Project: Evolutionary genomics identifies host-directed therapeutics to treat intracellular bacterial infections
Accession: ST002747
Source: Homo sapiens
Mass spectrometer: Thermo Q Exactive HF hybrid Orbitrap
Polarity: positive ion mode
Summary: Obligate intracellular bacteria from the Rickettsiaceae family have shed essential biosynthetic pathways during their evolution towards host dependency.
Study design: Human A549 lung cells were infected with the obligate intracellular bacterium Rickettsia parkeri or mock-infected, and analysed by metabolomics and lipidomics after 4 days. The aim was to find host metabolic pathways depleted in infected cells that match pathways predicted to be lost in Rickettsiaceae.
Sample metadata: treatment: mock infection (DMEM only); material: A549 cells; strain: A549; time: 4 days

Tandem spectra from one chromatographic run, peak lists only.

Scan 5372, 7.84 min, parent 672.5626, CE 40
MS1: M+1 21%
[59.0614, 9]
[89.0610, 4]
[208.1133, 3]
[236.0375, 4]
[301.8062, 6]
[330.2697, 4]
[672.5535, 100]

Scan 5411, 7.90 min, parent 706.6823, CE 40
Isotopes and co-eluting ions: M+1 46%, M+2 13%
[59.0613, 100]
[184.0733, 4]

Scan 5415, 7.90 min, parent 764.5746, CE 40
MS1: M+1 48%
[60.0817, 8]
[102.1284, 100]

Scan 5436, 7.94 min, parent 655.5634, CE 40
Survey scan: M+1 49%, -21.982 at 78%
[88.1126, 4]
[301.7754, 6]
[431.2809, 3]
[465.4918, 3]
[655.5616, 100]

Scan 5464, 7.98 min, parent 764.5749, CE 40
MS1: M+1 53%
[60.0817, 9]
[102.1284, 100]

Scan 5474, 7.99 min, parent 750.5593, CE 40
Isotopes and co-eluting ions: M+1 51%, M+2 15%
[88.1128, 100]
[102.1284, 3]

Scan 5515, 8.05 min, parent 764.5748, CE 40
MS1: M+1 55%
[60.0817, 8]
[102.1283, 100]

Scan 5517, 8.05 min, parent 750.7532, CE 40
[88.1128, 100]
[102.1284, 8]

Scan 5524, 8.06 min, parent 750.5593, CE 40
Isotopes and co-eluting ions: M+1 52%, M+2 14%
[88.1128, 100]
[102.1283, 9]

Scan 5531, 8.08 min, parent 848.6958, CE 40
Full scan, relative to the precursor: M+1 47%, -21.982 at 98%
[86.0974, 5]
[88.1129, 4]
[95.0861, 4]
[125.0008, 5]
[184.0735, 10]
[253.7567, 4]
[301.7805, 14]
[301.8173, 8]
[407.2089, 5]
[573.7022, 4]
[575.5034, 6]
[848.6957, 100]

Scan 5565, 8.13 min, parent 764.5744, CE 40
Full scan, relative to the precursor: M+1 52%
[60.0817, 9]
[102.1283, 100]

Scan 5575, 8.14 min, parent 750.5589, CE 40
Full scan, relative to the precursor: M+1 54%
[88.1129, 100]

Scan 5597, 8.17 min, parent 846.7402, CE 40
[60.0817, 6]
[71.0739, 3]
[86.0972, 28]
[98.9849, 2]
[125.0003, 19]
[184.0737, 100]
[185.0773, 2]

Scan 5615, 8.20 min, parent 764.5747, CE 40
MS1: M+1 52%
[60.0817, 8]
[102.1284, 100]

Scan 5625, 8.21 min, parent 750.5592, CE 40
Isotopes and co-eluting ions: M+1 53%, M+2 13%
[88.1128, 100]

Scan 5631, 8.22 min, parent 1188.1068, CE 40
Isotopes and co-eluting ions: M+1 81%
[301.7965, 3]
[605.5489, 100]

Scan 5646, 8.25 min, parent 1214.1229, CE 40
[301.7905, 4]
[605.5497, 46]
[631.5645, 100]

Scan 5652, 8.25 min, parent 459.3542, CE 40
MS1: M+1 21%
[59.0613, 100]
[60.8381, 2]
[61.7093, 2]
[163.2181, 3]
[341.2437, 3]

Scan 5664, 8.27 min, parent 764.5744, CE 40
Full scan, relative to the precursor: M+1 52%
[60.0817, 8]
[102.1283, 100]

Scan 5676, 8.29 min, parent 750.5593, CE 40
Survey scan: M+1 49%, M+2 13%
[88.1128, 100]

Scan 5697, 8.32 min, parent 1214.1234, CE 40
[96.0133, 3]
[197.1804, 3]
[301.7805, 3]
[480.1728, 3]
[491.8379, 3]
[605.5490, 51]
[631.5652, 100]
[1145.9875, 3]

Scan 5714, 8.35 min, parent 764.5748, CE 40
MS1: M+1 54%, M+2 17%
[60.0817, 10]
[88.1129, 7]
[102.1283, 100]

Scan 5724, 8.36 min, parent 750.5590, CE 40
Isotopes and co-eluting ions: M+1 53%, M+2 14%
[88.1128, 100]

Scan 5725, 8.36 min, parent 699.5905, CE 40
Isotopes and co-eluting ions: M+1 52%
[57.0708, 2]
[67.0550, 2]
[69.0706, 2]
[81.0707, 1]
[83.0866, 1]
[88.1127, 1]
[95.0864, 2]
[107.0864, 1]
[135.1178, 1]
[245.3015, 1]
[301.7709, 4]
[301.8134, 4]
[490.4845, 1]
[651.1031, 2]
[699.5995, 100]

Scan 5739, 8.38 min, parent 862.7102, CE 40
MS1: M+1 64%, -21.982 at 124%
[65.9508, 2]
[67.0551, 4]
[69.0706, 2]
[79.0549, 2]
[81.0708, 4]
[93.0707, 4]
[95.0863, 4]
[147.0420, 2]
[184.0742, 7]
[203.0524, 2]
[296.2502, 3]
[301.7965, 9]
[511.5300, 2]
[563.4589, 3]
[575.5024, 3]
[797.6514, 2]
[862.7123, 100]

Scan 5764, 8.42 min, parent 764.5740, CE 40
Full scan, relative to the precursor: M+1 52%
[60.0817, 9]
[88.1128, 10]
[102.1283, 100]

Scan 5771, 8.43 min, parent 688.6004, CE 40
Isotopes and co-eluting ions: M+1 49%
[102.1284, 40]
[301.0666, 19]
[301.7864, 100]
[436.7586, 21]
[688.5993, 55]

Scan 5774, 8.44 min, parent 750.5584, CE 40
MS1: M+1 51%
[88.1128, 100]

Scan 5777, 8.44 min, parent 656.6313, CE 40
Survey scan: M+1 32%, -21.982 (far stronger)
[59.4430, 2]
[68.7630, 2]
[76.2882, 2]
[82.4160, 3]
[98.4057, 3]
[175.6943, 3]
[253.1240, 3]
[630.9115, 3]
[656.6343, 100]

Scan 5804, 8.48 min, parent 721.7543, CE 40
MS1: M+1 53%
[59.0613, 3]
[88.1128, 100]
